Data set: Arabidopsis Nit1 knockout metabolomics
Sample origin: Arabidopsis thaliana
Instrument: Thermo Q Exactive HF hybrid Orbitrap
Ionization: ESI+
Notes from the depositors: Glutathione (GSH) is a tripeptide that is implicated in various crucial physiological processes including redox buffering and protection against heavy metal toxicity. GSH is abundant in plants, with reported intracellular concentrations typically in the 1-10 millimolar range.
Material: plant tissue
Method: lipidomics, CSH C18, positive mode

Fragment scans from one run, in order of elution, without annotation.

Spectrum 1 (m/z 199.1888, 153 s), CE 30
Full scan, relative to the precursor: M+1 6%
• mz:74.0966 ab:15
• mz:100.0757 ab:10
• mz:199.1890 ab:999

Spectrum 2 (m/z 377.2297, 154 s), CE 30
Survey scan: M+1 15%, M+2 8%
• mz:100.0759 ab:117
• mz:156.1385 ab:999

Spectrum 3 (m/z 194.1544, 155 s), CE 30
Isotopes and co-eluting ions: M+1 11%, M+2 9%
• mz:98.0601 ab:12
• mz:104.0708 ab:37
• mz:129.0729 ab:19
• mz:135.0443 ab:46
• mz:194.1542 ab:999

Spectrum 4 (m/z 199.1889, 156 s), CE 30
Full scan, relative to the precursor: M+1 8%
• mz:74.0965 ab:16
• mz:100.0754 ab:8
• mz:199.1890 ab:999

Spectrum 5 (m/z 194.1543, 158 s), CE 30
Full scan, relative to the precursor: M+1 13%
• mz:98.0602 ab:8
• mz:104.0707 ab:27
• mz:129.0729 ab:9
• mz:135.0443 ab:45
• mz:194.1541 ab:999

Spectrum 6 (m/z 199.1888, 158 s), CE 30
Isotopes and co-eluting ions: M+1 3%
• mz:74.0965 ab:13
• mz:199.1889 ab:999

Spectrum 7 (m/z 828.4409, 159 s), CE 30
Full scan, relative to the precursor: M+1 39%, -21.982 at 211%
• mz:124.9377 ab:39
• mz:167.9801 ab:100
• mz:184.0735 ab:100
• mz:371.1806 ab:234
• mz:453.1665 ab:66
• mz:485.1919 ab:123
• mz:502.2306 ab:43
• mz:507.1737 ab:140
• mz:550.2165 ab:113
• mz:828.4402 ab:999

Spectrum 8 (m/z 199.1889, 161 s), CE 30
• mz:74.0966 ab:17
• mz:100.0757 ab:8
• mz:199.1889 ab:999

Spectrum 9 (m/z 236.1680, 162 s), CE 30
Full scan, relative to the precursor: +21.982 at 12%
• mz:104.0708 ab:999
• mz:133.1043 ab:94
• mz:135.0837 ab:93
• mz:141.0011 ab:98
• mz:171.1199 ab:177
• mz:219.0475 ab:412
• mz:236.1682 ab:428

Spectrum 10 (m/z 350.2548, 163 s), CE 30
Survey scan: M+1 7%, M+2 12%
• mz:105.0730 ab:89
• mz:115.0942 ab:69
• mz:133.1045 ab:490
• mz:135.0837 ab:120
• mz:143.0890 ab:133
• mz:171.1203 ab:999
• mz:218.1572 ab:183
• mz:350.2522 ab:381

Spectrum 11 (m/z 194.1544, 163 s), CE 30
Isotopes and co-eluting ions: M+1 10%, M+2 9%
• mz:98.0601 ab:10
• mz:104.0709 ab:19
• mz:135.0442 ab:41
• mz:194.1541 ab:999

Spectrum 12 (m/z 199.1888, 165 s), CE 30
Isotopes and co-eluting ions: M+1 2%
• mz:74.0966 ab:17
• mz:199.1889 ab:999

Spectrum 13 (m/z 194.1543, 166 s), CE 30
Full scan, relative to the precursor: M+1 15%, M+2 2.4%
• mz:98.0600 ab:13
• mz:104.0707 ab:33
• mz:129.0730 ab:12
• mz:135.0441 ab:40
• mz:194.1542 ab:999

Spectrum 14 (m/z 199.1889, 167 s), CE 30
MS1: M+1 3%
• mz:74.0965 ab:15
• mz:80.9481 ab:9
• mz:199.1889 ab:999

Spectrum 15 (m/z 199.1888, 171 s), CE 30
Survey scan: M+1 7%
• mz:74.0966 ab:15
• mz:199.1890 ab:999

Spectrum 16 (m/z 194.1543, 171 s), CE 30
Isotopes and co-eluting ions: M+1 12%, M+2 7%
• mz:98.0602 ab:18
• mz:104.0708 ab:22
• mz:135.0442 ab:34
• mz:194.1542 ab:999

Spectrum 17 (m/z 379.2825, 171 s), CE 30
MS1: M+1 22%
• mz:217.8613 ab:5
• mz:379.2823 ab:999

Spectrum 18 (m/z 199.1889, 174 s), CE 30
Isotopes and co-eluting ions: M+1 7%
• mz:74.0967 ab:16
• mz:199.1890 ab:999

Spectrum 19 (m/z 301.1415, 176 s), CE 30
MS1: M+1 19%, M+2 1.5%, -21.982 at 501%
• mz:212.6431 ab:33
• mz:301.1423 ab:999

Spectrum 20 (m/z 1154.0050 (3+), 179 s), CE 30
• mz:86.0966 ab:679
• mz:120.0809 ab:230
• mz:261.1272 ab:204
• mz:289.1218 ab:248
• mz:354.1485 ab:251
• mz:372.1592 ab:999
• mz:390.1697 ab:427
• mz:485.2434 ab:521
• mz:604.3005 ab:191
• mz:1304.2970 ab:192

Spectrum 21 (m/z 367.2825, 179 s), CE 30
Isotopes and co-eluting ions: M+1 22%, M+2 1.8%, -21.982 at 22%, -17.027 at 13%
• mz:367.1718 ab:14
• mz:367.2823 ab:999
• mz:367.3917 ab:7

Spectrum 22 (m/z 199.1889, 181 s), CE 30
• mz:74.0966 ab:18
• mz:100.0757 ab:7
• mz:199.1890 ab:999

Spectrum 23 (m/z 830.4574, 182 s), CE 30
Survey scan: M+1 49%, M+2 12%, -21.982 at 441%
• mz:124.9379 ab:38
• mz:167.9801 ab:103
• mz:184.0737 ab:187
• mz:371.1811 ab:214
• mz:453.1653 ab:67
• mz:485.1920 ab:125
• mz:504.2459 ab:50
• mz:507.1740 ab:143
• mz:550.2166 ab:127
• mz:830.4563 ab:999

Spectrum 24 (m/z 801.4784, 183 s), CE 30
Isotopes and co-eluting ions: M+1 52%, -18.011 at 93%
• mz:437.1790 ab:112
• mz:519.2940 ab:139
• mz:715.4041 ab:999
• mz:783.4666 ab:85
• mz:801.4720 ab:297

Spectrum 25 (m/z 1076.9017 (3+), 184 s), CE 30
• mz:86.0966 ab:591
• mz:291.0649 ab:639
• mz:376.1535 ab:557
• mz:404.1491 ab:999
• mz:489.2787 ab:569
• mz:503.2168 ab:463
• mz:675.3583 ab:462
• mz:685.3220 ab:297
• mz:774.4113 ab:414
• mz:873.4945 ab:276

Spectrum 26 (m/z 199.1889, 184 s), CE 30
• mz:74.0966 ab:15
• mz:199.1890 ab:999

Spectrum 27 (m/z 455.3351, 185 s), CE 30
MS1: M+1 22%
• mz:455.3348 ab:999
• mz:455.4856 ab:8

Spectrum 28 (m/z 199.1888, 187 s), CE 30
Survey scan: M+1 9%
• mz:74.0965 ab:16
• mz:100.0758 ab:9
• mz:199.1890 ab:999

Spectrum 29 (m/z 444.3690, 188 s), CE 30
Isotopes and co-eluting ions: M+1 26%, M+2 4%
• mz:104.9930 ab:999
• mz:218.2496 ab:876

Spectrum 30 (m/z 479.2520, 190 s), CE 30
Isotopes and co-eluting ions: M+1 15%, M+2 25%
• mz:80.9480 ab:999
• mz:421.2933 ab:96

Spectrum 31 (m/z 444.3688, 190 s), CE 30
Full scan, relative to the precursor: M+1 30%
• mz:74.4095 ab:121
• mz:117.4314 ab:154
• mz:148.6544 ab:146
• mz:166.4372 ab:164
• mz:192.9431 ab:132
• mz:200.2053 ab:145
• mz:214.0966 ab:999

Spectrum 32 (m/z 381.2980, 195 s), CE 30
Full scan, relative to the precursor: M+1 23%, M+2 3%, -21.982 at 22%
• mz:381.1844 ab:5
• mz:381.2981 ab:999
• mz:381.3870 ab:5
• mz:381.4098 ab:5

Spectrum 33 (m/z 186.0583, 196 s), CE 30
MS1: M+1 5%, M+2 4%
• mz:93.0574 ab:12
• mz:106.0653 ab:63
• mz:168.0480 ab:22
• mz:186.0583 ab:999

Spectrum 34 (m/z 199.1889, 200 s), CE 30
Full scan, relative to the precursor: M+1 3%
• mz:74.0965 ab:13
• mz:83.0856 ab:7
• mz:100.0760 ab:7
• mz:199.1890 ab:999

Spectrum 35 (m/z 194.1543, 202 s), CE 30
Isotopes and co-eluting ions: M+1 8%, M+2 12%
• mz:98.0601 ab:12
• mz:104.0707 ab:24
• mz:129.0729 ab:12
• mz:135.0441 ab:37
• mz:194.1541 ab:999

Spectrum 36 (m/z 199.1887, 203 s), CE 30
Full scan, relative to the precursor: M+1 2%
• mz:74.0965 ab:16
• mz:199.1889 ab:999

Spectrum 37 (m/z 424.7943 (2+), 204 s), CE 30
• mz:86.0965 ab:102
• mz:125.0001 ab:46
• mz:175.1483 ab:45
• mz:184.0736 ab:999
• mz:331.2632 ab:78
• mz:387.2903 ab:98
• mz:424.7940 ab:66
• mz:665.5142 ab:94

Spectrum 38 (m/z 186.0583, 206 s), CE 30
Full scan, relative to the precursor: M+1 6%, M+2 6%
• mz:93.0574 ab:12
• mz:106.0653 ab:65
• mz:168.0477 ab:24
• mz:186.0584 ab:999

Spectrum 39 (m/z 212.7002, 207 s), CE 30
• mz:81.0696 ab:630
• mz:82.9443 ab:421
• mz:88.0751 ab:539
• mz:105.9857 ab:374
• mz:119.0867 ab:535
• mz:156.8238 ab:492
• mz:157.1009 ab:999
• mz:171.1168 ab:759

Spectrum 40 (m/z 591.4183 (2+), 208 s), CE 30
• mz:147.8470 ab:11
• mz:147.8614 ab:6
• mz:591.4177 ab:999

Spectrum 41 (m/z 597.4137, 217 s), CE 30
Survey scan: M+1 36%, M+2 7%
• mz:203.0526 ab:7
• mz:597.4127 ab:999

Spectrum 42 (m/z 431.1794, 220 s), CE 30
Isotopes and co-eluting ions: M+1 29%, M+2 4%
• mz:184.0735 ab:19
• mz:297.2790 ab:12
• mz:415.1465 ab:12
• mz:416.1562 ab:16
• mz:431.1790 ab:999

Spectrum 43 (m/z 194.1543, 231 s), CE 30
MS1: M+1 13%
• mz:98.0600 ab:12
• mz:104.0707 ab:40
• mz:129.0734 ab:18
• mz:135.0443 ab:33
• mz:194.1542 ab:999

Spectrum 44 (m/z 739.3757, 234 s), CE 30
• mz:79.0604 ab:225
• mz:94.9722 ab:241
• mz:158.0213 ab:298
• mz:184.0726 ab:423
• mz:216.8953 ab:999
• mz:226.8246 ab:261
• mz:674.6345 ab:318

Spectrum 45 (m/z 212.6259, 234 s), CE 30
• mz:76.3202 ab:858
• mz:77.3463 ab:820
• mz:79.7979 ab:842
• mz:120.6547 ab:764
• mz:124.3288 ab:819
• mz:128.0916 ab:879
• mz:141.0018 ab:999
• mz:143.0855 ab:891

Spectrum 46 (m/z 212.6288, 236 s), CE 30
• mz:71.8677 ab:551
• mz:99.4596 ab:585
• mz:130.2038 ab:627
• mz:141.0013 ab:999
• mz:178.2687 ab:558

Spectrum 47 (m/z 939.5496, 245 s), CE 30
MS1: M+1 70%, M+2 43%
• mz:497.1823 ab:148
• mz:556.1959 ab:999
• mz:569.2036 ab:73
• mz:629.2248 ab:823
• mz:661.2480 ab:57
• mz:939.5493 ab:45

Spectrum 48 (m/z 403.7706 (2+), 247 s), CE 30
• mz:81.0700 ab:96
• mz:93.0700 ab:99
• mz:95.0857 ab:90
• mz:179.1432 ab:121
• mz:261.2216 ab:187
• mz:331.2633 ab:185
• mz:333.2607 ab:999
• mz:333.7625 ab:298
• mz:349.2743 ab:333
• mz:405.3003 ab:217

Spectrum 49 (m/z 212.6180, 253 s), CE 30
• mz:95.0493 ab:298
• mz:141.0008 ab:999
• mz:172.0361 ab:155
• mz:184.7873 ab:167

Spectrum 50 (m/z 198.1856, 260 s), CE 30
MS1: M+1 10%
• mz:83.0859 ab:10
• mz:198.1857 ab:999

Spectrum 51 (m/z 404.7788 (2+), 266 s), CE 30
• mz:81.0700 ab:126
• mz:95.0857 ab:103
• mz:179.1433 ab:111
• mz:203.1543 ab:57
• mz:247.2061 ab:60
• mz:261.2218 ab:154
• mz:331.2634 ab:156
• mz:334.2687 ab:999
• mz:334.7703 ab:228
• mz:349.2744 ab:297

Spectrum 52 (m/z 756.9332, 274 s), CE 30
• mz:86.0966 ab:101
• mz:125.0000 ab:52
• mz:184.0736 ab:999

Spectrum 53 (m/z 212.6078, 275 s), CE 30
• mz:95.0495 ab:654
• mz:105.0453 ab:599
• mz:141.0009 ab:999
• mz:205.9881 ab:417

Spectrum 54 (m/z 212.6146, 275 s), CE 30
• mz:136.0282 ab:559
• mz:140.3616 ab:513
• mz:141.0008 ab:999
• mz:175.9021 ab:591

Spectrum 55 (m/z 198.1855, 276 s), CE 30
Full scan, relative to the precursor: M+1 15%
• mz:83.0858 ab:10
• mz:97.1012 ab:6
• mz:198.1855 ab:999

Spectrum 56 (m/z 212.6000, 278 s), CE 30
• mz:95.0496 ab:335
• mz:100.0822 ab:155
• mz:141.0006 ab:999
• mz:170.0620 ab:154

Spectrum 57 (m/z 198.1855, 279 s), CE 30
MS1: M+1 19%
• mz:83.0857 ab:8
• mz:198.1856 ab:999

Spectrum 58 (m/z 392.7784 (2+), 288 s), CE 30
• mz:71.0857 ab:93
• mz:149.0237 ab:159
• mz:150.0268 ab:91
• mz:179.1433 ab:84
• mz:261.2216 ab:175
• mz:322.2686 ab:999
• mz:322.7704 ab:189
• mz:331.2630 ab:136
• mz:349.2747 ab:223
• mz:405.3002 ab:159

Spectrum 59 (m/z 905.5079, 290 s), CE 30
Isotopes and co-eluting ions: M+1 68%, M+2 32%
• mz:495.1660 ab:63
• mz:496.1754 ab:49
• mz:541.2097 ab:112
• mz:569.2038 ab:999
• mz:597.1989 ab:143
• mz:628.2170 ab:111
• mz:629.2252 ab:260

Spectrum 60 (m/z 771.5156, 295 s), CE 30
• mz:86.0965 ab:77
• mz:125.0000 ab:44
• mz:184.0735 ab:999
• mz:185.0770 ab:132
• mz:195.0031 ab:667
• mz:577.5193 ab:76
• mz:771.5145 ab:153

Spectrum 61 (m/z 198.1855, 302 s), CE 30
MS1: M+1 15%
• mz:83.0855 ab:9
• mz:97.1014 ab:7
• mz:198.1856 ab:999

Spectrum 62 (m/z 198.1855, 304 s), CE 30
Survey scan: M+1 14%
• mz:83.0857 ab:9
• mz:97.1012 ab:6
• mz:198.1856 ab:999

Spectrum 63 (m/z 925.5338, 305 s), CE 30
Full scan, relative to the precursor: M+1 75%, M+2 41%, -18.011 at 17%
• mz:481.1865 ab:455
• mz:482.1899 ab:95
• mz:495.2039 ab:434
• mz:509.2203 ab:232
• mz:537.2142 ab:170
• mz:553.2495 ab:83
• mz:555.2245 ab:114
• mz:569.2436 ab:313
• mz:597.2357 ab:999
• mz:615.2465 ab:349

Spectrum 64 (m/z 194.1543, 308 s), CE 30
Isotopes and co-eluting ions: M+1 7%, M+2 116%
• mz:98.0603 ab:11
• mz:104.0708 ab:19
• mz:129.0727 ab:5
• mz:135.0441 ab:29
• mz:194.1543 ab:999

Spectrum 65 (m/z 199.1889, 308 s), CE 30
• mz:74.0965 ab:17
• mz:199.1890 ab:999

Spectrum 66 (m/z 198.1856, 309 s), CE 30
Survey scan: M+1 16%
• mz:83.0856 ab:7
• mz:198.1857 ab:999

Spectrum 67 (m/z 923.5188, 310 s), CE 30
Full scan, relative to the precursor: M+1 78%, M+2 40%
• mz:483.1655 ab:45
• mz:511.1585 ab:51
• mz:539.1935 ab:92
• mz:557.2043 ab:65
• mz:585.1989 ab:999
• mz:613.1935 ab:91
• mz:644.2125 ab:168
• mz:645.2200 ab:256

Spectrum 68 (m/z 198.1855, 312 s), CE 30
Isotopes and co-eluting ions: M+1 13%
• mz:83.0857 ab:8
• mz:198.1857 ab:999

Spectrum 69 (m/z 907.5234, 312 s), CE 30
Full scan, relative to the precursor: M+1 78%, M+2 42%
• mz:495.1657 ab:60
• mz:496.1744 ab:46
• mz:541.2092 ab:103
• mz:569.2038 ab:999
• mz:597.1987 ab:160
• mz:628.2170 ab:125
• mz:629.2250 ab:302

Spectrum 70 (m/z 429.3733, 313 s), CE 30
• mz:71.0857 ab:80
• mz:85.1013 ab:55
• mz:149.0965 ab:80
• mz:163.1120 ab:198
• mz:165.0913 ab:999
• mz:177.0912 ab:108
• mz:191.1069 ab:108
• mz:205.1227 ab:141
• mz:219.1385 ab:77
• mz:429.3734 ab:663

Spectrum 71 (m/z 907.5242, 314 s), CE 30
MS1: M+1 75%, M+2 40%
• mz:495.1655 ab:61
• mz:496.1741 ab:47
• mz:541.2094 ab:124
• mz:569.2040 ab:999
• mz:597.1989 ab:139
• mz:628.2179 ab:115
• mz:629.2253 ab:256

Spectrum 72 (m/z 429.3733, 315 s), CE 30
• mz:71.0857 ab:88
• mz:85.1013 ab:60
• mz:149.0961 ab:80
• mz:163.1119 ab:205
• mz:165.0912 ab:999
• mz:177.0914 ab:110
• mz:191.1070 ab:108
• mz:205.1228 ab:109
• mz:219.1383 ab:74
• mz:429.3730 ab:677

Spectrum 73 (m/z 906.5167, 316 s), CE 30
• mz:495.1669 ab:368
• mz:569.2038 ab:99
• mz:596.1909 ab:76
• mz:628.2170 ab:999
• mz:906.5142 ab:88

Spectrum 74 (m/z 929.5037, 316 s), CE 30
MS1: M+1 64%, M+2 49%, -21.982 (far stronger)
• mz:574.1837 ab:999
• mz:575.1914 ab:972
• mz:577.1702 ab:100
• mz:591.1859 ab:409
• mz:618.1732 ab:76
• mz:619.1804 ab:168
• mz:650.2000 ab:125
• mz:651.2076 ab:943
• mz:929.5043 ab:534

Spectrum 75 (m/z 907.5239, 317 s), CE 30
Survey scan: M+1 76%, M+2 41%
• mz:441.1932 ab:45
• mz:495.1658 ab:73
• mz:496.1736 ab:54
• mz:541.2095 ab:150
• mz:569.2039 ab:999
• mz:597.1989 ab:103
• mz:628.2173 ab:104
• mz:629.2252 ab:172

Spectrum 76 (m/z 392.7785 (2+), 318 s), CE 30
• mz:71.0857 ab:81
• mz:149.0235 ab:140
• mz:150.0270 ab:76
• mz:179.1432 ab:74
• mz:261.2216 ab:143
• mz:322.2688 ab:999
• mz:322.7705 ab:249
• mz:331.2633 ab:128
• mz:349.2744 ab:239
• mz:405.3008 ab:157

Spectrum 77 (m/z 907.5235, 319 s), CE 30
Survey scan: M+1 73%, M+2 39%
• mz:495.1658 ab:64
• mz:496.1744 ab:45
• mz:541.2095 ab:132
• mz:569.2039 ab:999
• mz:597.1990 ab:130
• mz:628.2169 ab:123
• mz:629.2252 ab:260

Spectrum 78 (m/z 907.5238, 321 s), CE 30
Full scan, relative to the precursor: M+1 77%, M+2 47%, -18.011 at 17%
• mz:495.1662 ab:55
• mz:541.2092 ab:104
• mz:569.2039 ab:999
• mz:597.1989 ab:152
• mz:628.2175 ab:161
• mz:629.2251 ab:340

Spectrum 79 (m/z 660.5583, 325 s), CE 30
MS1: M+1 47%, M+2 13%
• mz:152.8936 ab:639
• mz:173.9712 ab:597
• mz:266.1625 ab:635
• mz:304.2256 ab:999
• mz:493.7802 ab:642

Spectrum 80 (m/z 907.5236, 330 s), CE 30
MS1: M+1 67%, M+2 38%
• mz:495.1665 ab:111
• mz:541.2091 ab:264
• mz:569.2037 ab:999
• mz:600.2225 ab:48
• mz:601.2300 ab:66
• mz:628.2171 ab:331
• mz:629.2250 ab:363
• mz:819.5059 ab:59

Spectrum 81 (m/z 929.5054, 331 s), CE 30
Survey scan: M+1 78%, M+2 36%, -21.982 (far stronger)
• mz:546.1894 ab:47
• mz:563.1548 ab:45
• mz:574.1832 ab:999
• mz:575.1916 ab:155
• mz:577.1702 ab:280
• mz:591.1859 ab:172
• mz:606.2106 ab:103
• mz:650.1995 ab:456
• mz:651.2073 ab:992
• mz:901.5090 ab:188

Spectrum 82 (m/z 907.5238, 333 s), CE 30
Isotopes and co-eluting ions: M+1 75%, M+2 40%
• mz:495.1665 ab:122
• mz:496.1743 ab:49
• mz:541.2094 ab:217
• mz:569.2039 ab:999
• mz:600.2224 ab:59
• mz:601.2303 ab:74
• mz:628.2170 ab:402
• mz:629.2249 ab:694
• mz:819.5071 ab:74

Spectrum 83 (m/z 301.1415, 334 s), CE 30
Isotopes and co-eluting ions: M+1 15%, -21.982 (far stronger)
• mz:106.0655 ab:11
• mz:218.1284 ab:12
• mz:238.1840 ab:8
• mz:301.1434 ab:999

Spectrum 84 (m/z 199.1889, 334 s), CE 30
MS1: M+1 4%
• mz:74.0966 ab:13
• mz:100.0759 ab:8
• mz:199.1890 ab:999

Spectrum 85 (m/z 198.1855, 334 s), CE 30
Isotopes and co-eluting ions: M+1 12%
• mz:83.0858 ab:8
• mz:97.1014 ab:6
• mz:198.1856 ab:999

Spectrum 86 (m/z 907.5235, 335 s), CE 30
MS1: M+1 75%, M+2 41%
• mz:495.1657 ab:130
• mz:496.1740 ab:52
• mz:541.2094 ab:257
• mz:569.2039 ab:999
• mz:600.2226 ab:47
• mz:610.2753 ab:47
• mz:628.2167 ab:267
• mz:629.2253 ab:298
• mz:819.5052 ab:49
• mz:889.5754 ab:93

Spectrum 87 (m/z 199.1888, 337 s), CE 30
• mz:74.0967 ab:17
• mz:100.0755 ab:8
• mz:199.1889 ab:999

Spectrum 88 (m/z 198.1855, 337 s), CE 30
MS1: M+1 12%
• mz:83.0858 ab:8
• mz:97.1012 ab:6
• mz:198.1856 ab:999

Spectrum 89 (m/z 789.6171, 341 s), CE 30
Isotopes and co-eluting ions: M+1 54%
• mz:184.0738 ab:67
• mz:185.0763 ab:22
• mz:186.0790 ab:13
• mz:789.6179 ab:999

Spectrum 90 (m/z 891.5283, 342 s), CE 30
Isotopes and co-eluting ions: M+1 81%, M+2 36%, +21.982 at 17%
• mz:455.2083 ab:55
• mz:481.1876 ab:104
• mz:482.1948 ab:73
• mz:555.2249 ab:999
• mz:583.2197 ab:125
• mz:614.2382 ab:268
• mz:615.2454 ab:397

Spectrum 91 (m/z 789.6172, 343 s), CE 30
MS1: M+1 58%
• mz:87.7312 ab:37
• mz:87.7381 ab:14
• mz:167.9802 ab:6
• mz:184.0737 ab:9
• mz:197.3938 ab:11
• mz:789.6189 ab:999

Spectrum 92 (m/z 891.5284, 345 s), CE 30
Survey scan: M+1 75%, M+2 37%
• mz:455.2090 ab:68
• mz:481.1875 ab:127
• mz:482.1953 ab:83
• mz:555.2249 ab:999
• mz:583.2198 ab:115
• mz:614.2383 ab:225
• mz:615.2455 ab:312

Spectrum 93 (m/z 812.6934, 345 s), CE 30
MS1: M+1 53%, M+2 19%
• mz:86.0966 ab:116
• mz:125.0001 ab:62
• mz:184.0736 ab:999

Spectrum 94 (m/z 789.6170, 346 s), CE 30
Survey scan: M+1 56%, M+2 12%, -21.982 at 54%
• mz:124.9375 ab:10
• mz:167.9799 ab:24
• mz:184.0735 ab:25
• mz:185.9902 ab:9
• mz:439.2222 ab:10
• mz:440.2248 ab:8
• mz:789.6235 ab:999

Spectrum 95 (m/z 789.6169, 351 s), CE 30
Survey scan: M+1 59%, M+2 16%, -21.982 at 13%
• mz:87.7315 ab:37
• mz:87.7384 ab:10
• mz:184.0739 ab:19
• mz:197.3946 ab:14
• mz:789.6168 ab:999

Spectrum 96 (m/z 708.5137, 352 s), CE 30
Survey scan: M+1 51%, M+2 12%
• mz:327.0783 ab:44
• mz:383.1409 ab:208
• mz:439.2036 ab:550
• mz:495.2663 ab:999
• mz:551.3291 ab:460
• mz:607.3914 ab:334
• mz:663.4546 ab:303

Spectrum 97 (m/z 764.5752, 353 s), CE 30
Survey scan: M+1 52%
• mz:102.1278 ab:999

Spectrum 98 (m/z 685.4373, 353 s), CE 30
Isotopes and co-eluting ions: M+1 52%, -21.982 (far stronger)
• mz:670.4164 ab:6
• mz:685.4368 ab:999

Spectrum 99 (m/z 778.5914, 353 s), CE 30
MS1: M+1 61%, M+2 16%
• mz:74.0965 ab:69
• mz:116.1435 ab:999

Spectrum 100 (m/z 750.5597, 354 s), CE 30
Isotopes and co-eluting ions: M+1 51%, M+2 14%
• mz:88.1122 ab:999

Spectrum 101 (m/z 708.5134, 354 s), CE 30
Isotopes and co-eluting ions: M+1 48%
• mz:327.0791 ab:48
• mz:383.1410 ab:214
• mz:439.2039 ab:572
• mz:495.2664 ab:999
• mz:551.3293 ab:515
• mz:607.3918 ab:534
• mz:663.4547 ab:626

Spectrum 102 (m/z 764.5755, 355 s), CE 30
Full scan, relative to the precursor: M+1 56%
• mz:102.1279 ab:999

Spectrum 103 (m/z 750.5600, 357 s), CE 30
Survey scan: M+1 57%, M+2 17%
• mz:88.1122 ab:999

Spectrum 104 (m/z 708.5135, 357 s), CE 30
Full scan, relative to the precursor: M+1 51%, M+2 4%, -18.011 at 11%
• mz:327.0777 ab:45
• mz:383.1413 ab:198
• mz:439.2037 ab:522
• mz:495.2666 ab:999
• mz:551.3287 ab:502
• mz:607.3918 ab:482
• mz:663.4549 ab:554

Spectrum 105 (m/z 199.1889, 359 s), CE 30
• mz:74.0965 ab:13
• mz:100.0757 ab:7
• mz:199.1890 ab:999

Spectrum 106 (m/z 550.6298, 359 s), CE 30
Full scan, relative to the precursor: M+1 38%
• mz:137.6501 ab:10
• mz:298.3472 ab:28
• mz:550.6293 ab:999

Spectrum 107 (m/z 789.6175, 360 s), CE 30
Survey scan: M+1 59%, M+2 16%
• mz:86.0966 ab:14
• mz:184.0736 ab:150
• mz:185.0770 ab:18
• mz:789.6166 ab:999

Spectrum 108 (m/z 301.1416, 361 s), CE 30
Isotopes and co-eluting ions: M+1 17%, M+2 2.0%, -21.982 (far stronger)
• mz:106.0654 ab:6
• mz:301.1428 ab:999

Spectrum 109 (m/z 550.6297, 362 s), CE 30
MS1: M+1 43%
• mz:137.6503 ab:11
• mz:298.3473 ab:31
• mz:550.6292 ab:999

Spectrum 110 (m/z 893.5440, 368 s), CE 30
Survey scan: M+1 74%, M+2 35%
• mz:455.2082 ab:70
• mz:481.1873 ab:126
• mz:482.1943 ab:81
• mz:555.2242 ab:999
• mz:583.2189 ab:97
• mz:614.2376 ab:221
• mz:615.2446 ab:218

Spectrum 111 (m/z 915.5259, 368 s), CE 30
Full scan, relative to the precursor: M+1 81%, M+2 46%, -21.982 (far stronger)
• mz:560.2043 ab:999
• mz:561.2118 ab:940
• mz:563.1923 ab:109
• mz:577.2064 ab:279
• mz:604.1967 ab:63
• mz:605.2006 ab:50
• mz:636.2208 ab:95
• mz:637.2281 ab:568
• mz:915.5253 ab:517

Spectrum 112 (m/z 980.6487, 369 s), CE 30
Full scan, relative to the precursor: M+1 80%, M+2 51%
• mz:455.2104 ab:43
• mz:481.1879 ab:93
• mz:482.1952 ab:41
• mz:555.2247 ab:999
• mz:583.2197 ab:107
• mz:614.2377 ab:256
• mz:615.2455 ab:376
• mz:893.5440 ab:86

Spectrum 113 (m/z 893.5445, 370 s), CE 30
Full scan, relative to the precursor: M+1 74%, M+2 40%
• mz:455.2083 ab:65
• mz:481.1874 ab:121
• mz:482.1937 ab:83
• mz:555.2246 ab:999
• mz:583.2191 ab:135
• mz:614.2380 ab:270
• mz:615.2447 ab:405

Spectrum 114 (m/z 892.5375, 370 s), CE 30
• mz:481.1876 ab:300
• mz:582.2116 ab:47
• mz:614.2379 ab:999

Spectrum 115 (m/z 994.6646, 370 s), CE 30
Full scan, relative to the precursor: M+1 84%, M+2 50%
• mz:102.1279 ab:739
• mz:481.1871 ab:77
• mz:555.2247 ab:999
• mz:583.2211 ab:124
• mz:614.2388 ab:311
• mz:615.2459 ab:554
• mz:893.5439 ab:155

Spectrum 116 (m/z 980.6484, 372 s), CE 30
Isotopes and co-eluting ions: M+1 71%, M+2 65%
• mz:481.1881 ab:97
• mz:555.2250 ab:999
• mz:583.2200 ab:127
• mz:614.2383 ab:263
• mz:615.2461 ab:417
• mz:893.5447 ab:118

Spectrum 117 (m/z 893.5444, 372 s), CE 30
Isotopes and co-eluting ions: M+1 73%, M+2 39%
• mz:455.2086 ab:55
• mz:481.1878 ab:107
• mz:482.1938 ab:83
• mz:555.2248 ab:999
• mz:583.2195 ab:109
• mz:614.2382 ab:263
• mz:615.2444 ab:291

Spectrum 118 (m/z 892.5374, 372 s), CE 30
• mz:481.1876 ab:451
• mz:555.2248 ab:53
• mz:582.2116 ab:49
• mz:614.2379 ab:999
